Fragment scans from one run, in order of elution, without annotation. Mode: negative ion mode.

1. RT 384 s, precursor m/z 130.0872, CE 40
130.041 = 1
130.087 = 100

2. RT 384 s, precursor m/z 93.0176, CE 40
65.040 = 31
73.011 = 50
74.991 = 100
76.988 = 63

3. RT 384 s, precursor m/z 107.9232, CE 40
65.014 = 7
65.998 = 4
90.924 = 10
99.926 = 100
100.926 = 15
107.925 = 5

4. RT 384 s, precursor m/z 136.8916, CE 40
93.035 = 8
93.045 = 5
99.925 = 7
136.891 = 100

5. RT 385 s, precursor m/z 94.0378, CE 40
66.035 = 5
76.970 = 100
94.038 = 54

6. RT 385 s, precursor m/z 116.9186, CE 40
99.926 = 100

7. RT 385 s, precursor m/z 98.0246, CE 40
70.030 = 4
98.025 = 100

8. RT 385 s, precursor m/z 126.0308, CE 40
75.914 = 21
126.031 = 100

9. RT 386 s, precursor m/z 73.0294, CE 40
71.014 = 1
73.029 = 100

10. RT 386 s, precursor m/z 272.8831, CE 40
61.988 = 4
99.926 = 4
116.928 = 100
236.861 = 2
254.873 = 2
272.883 = 27

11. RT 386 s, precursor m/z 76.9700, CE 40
59.967 = 2
59.985 = 1
76.970 = 100

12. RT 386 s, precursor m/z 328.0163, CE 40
99.926 = 3
116.928 = 100
166.054 = 2

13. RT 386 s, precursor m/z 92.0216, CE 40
59.967 = 6
60.966 = 6
74.991 = 24
75.990 = 100
75.994 = 17
76.987 = 3
92.020 = 15

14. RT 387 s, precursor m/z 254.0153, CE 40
61.988 = 100
166.054 = 4
230.959 = 2

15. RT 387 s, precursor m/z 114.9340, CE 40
52.936 = 1
59.985 = 1
71.014 = 1
71.050 = 5
97.931 = 23
114.934 = 100

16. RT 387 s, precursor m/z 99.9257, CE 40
58.030 = 10
99.926 = 100

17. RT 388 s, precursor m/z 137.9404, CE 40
80.027 = 2
91.019 = 2
92.026 = 4
108.022 = 100
111.937 = 18
137.941 = 11

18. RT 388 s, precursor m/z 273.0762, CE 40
61.988 = 7
99.926 = 4
116.928 = 100
236.862 = 3
254.872 = 2

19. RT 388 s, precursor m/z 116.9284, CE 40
100.926 = 100

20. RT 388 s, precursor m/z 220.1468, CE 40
55.044 = 1
55.047 = 1
80.975 = 5
93.035 = 1
118.927 = 1
134.069 = 1
148.053 = 7
202.850 = 2
205.123 = 27
220.147 = 100

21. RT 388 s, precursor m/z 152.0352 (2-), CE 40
74.025 = 9
78.959 = 22
80.965 = 5
90.923 = 5
96.969 = 3
108.020 = 2
109.024 = 9
122.037 = 31
137.020 = 8
152.035 = 100

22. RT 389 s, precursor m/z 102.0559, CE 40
73.029 = 55
102.056 = 100

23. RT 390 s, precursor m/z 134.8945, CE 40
91.019 = 3
92.027 = 3
100.926 = 2
108.022 = 100
111.937 = 20

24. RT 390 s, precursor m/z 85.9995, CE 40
58.030 = 2
77.057 = 2
86.000 = 100

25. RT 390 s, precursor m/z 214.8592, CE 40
97.931 = 3
99.926 = 3
114.934 = 41
116.928 = 34
171.068 = 2
197.856 = 100
214.859 = 67

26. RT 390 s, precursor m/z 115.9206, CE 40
99.926 = 100
115.921 = 30

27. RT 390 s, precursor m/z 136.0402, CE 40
92.050 = 4
99.926 = 24
100.926 = 19
109.942 = 100

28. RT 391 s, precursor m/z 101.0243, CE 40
57.034 = 45
101.024 = 100

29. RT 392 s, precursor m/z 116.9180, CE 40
99.926 = 100

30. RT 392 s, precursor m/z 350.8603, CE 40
99.926 = 2
116.928 = 100
194.905 = 3
199.851 = 3
232.283 = 2
350.860 = 5

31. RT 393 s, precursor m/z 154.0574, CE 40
105.051 = 42
154.058 = 100

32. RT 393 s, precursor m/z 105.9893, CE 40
59.996 = 100
78.959 = 23
105.989 = 12

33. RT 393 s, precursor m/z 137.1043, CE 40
99.926 = 100
108.022 = 45
111.938 = 14
137.104 = 99

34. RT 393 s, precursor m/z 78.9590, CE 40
78.919 = 6
78.959 = 100

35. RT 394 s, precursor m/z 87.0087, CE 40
78.959 = 86
87.009 = 100

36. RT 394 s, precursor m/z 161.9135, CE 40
115.921 = 100
144.891 = 2
161.914 = 19

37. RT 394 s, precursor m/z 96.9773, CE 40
60.993 = 6
76.970 = 3
78.959 = 100
78.967 = 30
96.977 = 9

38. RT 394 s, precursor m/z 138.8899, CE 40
78.958 = 3
94.990 = 2
101.923 = 4
109.025 = 12
112.937 = 2
115.920 = 4
138.889 = 100

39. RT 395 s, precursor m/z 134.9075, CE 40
75.008 = 21
99.926 = 100

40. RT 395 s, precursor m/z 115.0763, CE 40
99.926 = 100

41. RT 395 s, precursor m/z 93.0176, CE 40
65.040 = 24
73.011 = 47
74.991 = 100
76.988 = 69

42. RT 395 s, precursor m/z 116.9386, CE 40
99.926 = 100

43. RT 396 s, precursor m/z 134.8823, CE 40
75.009 = 28
99.926 = 100

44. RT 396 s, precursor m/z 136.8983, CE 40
99.926 = 100

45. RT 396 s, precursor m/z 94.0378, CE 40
66.035 = 5
75.990 = 2
76.970 = 100
94.038 = 57

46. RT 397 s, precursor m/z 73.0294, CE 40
71.014 = 1
73.029 = 100

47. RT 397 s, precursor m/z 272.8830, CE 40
61.988 = 6
99.926 = 4
116.928 = 100
236.861 = 2
254.872 = 3
272.883 = 30

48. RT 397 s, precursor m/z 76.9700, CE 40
59.967 = 2
59.985 = 1
76.970 = 100

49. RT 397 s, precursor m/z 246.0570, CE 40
78.094 = 6
79.957 = 28
166.054 = 86
168.049 = 10
184.002 = 69
196.065 = 100
198.061 = 10

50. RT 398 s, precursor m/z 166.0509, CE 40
68.996 = 3
79.957 = 57
80.965 = 4
166.054 = 100

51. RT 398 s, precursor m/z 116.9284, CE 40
62.284 = 2
100.926 = 100

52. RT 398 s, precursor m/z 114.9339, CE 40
71.050 = 8
97.931 = 22
109.927 = 1
114.934 = 100

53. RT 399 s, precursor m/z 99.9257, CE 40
58.029 = 11
99.926 = 100

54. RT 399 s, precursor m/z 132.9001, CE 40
97.931 = 4
115.004 = 1
132.900 = 100

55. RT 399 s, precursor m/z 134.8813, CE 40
75.009 = 16
99.926 = 100

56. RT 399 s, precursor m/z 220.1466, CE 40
50.939 = 1
55.047 = 1
80.974 = 5
148.053 = 7
200.934 = 1
202.851 = 1
205.123 = 29
220.147 = 100

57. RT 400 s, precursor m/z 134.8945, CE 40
75.008 = 1
99.926 = 3
134.895 = 100

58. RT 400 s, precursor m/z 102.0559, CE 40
73.029 = 49
102.056 = 100

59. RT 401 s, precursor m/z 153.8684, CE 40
78.959 = 2
105.051 = 6
127.076 = 2
139.955 = 2
148.819 = 2
153.869 = 100

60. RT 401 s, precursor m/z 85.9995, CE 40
86.000 = 100
86.025 = 9
86.033 = 2
86.061 = 4

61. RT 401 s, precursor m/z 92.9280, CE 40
65.040 = 33
73.012 = 45
74.991 = 100
76.987 = 69
92.928 = 13

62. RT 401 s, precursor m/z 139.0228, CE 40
78.958 = 12
94.990 = 5
101.924 = 34
109.025 = 38
111.008 = 6
115.920 = 5
125.835 = 5
139.024 = 100

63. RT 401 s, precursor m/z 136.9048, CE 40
99.926 = 100

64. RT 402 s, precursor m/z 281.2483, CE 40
61.789 = 4
113.222 = 4
138.196 = 5
138.210 = 4
211.521 = 4
232.230 = 7
237.412 = 5
281.249 = 100

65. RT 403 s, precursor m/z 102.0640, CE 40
73.029 = 100
102.064 = 95

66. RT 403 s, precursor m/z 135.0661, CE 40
75.009 = 15
99.926 = 100

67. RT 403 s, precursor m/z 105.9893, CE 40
59.996 = 100
78.959 = 29
105.989 = 12

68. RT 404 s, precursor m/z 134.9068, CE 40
75.009 = 14
99.926 = 100

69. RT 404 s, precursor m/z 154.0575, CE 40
80.975 = 57
82.030 = 50
96.970 = 29
102.131 = 27
105.051 = 27
118.900 = 33
145.879 = 25
154.058 = 100

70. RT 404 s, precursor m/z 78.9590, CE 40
78.919 = 5
78.959 = 100

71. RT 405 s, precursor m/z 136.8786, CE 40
99.926 = 100

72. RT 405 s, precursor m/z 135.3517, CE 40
99.926 = 100
100.926 = 20
109.942 = 23

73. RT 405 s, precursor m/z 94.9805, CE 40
60.993 = 3
77.970 = 100
78.959 = 8

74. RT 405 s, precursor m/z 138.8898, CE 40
78.958 = 2
94.990 = 1
101.924 = 3
108.021 = 1
109.025 = 5
111.008 = 1
112.937 = 1
138.889 = 100

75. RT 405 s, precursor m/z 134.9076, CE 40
99.926 = 100

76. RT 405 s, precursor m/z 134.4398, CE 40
75.009 = 15
99.926 = 100

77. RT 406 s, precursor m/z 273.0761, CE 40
61.988 = 18
99.926 = 3
116.928 = 100
236.862 = 2
254.873 = 3

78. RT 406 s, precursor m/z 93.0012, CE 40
65.039 = 26
73.011 = 45
74.991 = 100
76.988 = 62
93.001 = 40

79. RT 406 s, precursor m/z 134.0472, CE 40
75.009 = 8
99.926 = 100
107.037 = 2
118.899 = 5
134.047 = 12

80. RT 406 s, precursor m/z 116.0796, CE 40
99.926 = 100
116.080 = 3

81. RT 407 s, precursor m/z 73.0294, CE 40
71.014 = 1
73.029 = 100

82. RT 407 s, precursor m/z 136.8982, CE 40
99.926 = 100

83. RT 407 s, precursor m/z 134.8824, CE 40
75.009 = 14
99.926 = 100

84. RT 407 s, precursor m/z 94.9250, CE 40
76.970 = 100

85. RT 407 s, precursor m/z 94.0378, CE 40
66.035 = 5
76.970 = 100
94.038 = 42

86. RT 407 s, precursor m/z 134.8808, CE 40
99.926 = 100

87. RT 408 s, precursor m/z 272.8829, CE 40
61.988 = 15
99.926 = 3
116.928 = 100
236.862 = 3
254.873 = 3
272.883 = 29

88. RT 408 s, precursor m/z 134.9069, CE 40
75.008 = 14
99.926 = 100

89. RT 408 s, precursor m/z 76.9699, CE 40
59.967 = 2
59.985 = 1
76.970 = 100

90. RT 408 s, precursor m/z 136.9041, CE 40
99.926 = 100

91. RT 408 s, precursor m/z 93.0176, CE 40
65.040 = 33
73.011 = 45
74.991 = 100
76.988 = 68

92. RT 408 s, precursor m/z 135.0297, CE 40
99.926 = 100

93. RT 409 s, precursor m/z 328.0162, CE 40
74.595 = 2
74.649 = 2
90.678 = 2
99.926 = 4
105.737 = 2
111.303 = 2
116.928 = 100
166.054 = 3

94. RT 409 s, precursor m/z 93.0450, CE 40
65.039 = 33
73.012 = 42
74.991 = 100
76.988 = 64

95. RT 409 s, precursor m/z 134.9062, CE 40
75.009 = 13
99.926 = 100

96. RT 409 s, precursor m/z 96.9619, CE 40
60.993 = 31
78.959 = 100
78.967 = 28
80.032 = 3
96.960 = 6

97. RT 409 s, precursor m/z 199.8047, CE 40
72.022 = 3
99.925 = 9
162.839 = 100
164.836 = 95
199.805 = 90

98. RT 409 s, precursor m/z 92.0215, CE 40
59.967 = 4
60.967 = 7
65.014 = 3
74.991 = 27
75.962 = 3
75.990 = 100
75.994 = 13
92.021 = 11

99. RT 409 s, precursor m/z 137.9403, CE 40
100.926 = 32
108.022 = 100
111.938 = 21
137.940 = 9

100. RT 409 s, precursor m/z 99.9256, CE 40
58.030 = 12
99.926 = 100

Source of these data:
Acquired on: Thermo Q Exactive HF-X Orbitrap
Run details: run type: pooled QC; method: data-dependent MS/MS, negative mode; material: Brain; chromatography: HILIC; SeQuant ZIC- pHILIC (150 x 2.1mm,5um)
Data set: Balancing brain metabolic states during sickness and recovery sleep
